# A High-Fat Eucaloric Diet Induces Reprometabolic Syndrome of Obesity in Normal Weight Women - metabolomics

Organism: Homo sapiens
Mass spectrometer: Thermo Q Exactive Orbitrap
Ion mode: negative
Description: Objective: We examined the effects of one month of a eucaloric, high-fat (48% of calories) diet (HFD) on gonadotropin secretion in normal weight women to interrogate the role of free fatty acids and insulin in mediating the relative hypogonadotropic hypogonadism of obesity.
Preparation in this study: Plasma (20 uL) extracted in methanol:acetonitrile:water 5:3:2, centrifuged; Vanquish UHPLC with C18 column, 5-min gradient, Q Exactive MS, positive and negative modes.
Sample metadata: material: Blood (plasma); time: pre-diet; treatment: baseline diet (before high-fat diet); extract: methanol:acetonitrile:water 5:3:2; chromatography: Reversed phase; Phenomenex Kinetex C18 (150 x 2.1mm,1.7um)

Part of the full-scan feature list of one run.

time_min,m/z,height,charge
4.27,174.954,5.6e5,-
4.27,156.894,5.5e5,-
4.31,94.979,3.4e6,-
4.43,83.024,3.6e6,-
4.56,83.024,2.5e6,-
4.58,94.979,3.0e6,-
4.61,116.927,7.1e6,1
4.61,94.979,3.6e6,-
4.61,83.024,3.3e6,-
4.61,117.927,8.0e5,-
4.61,86.023,5.6e5,-
4.72,83.024,1.8e6,-
4.73,94.979,3.2e6,-
4.79,83.024,2.3e6,-
4.83,116.927,5.6e6,-
4.83,94.979,3.3e6,-
4.84,94.979,2.5e6,-
4.85,83.024,2.6e6,-
4.87,116.927,5.8e6,1
4.87,117.927,6.8e5,-
4.92,94.979,2.9e6,-
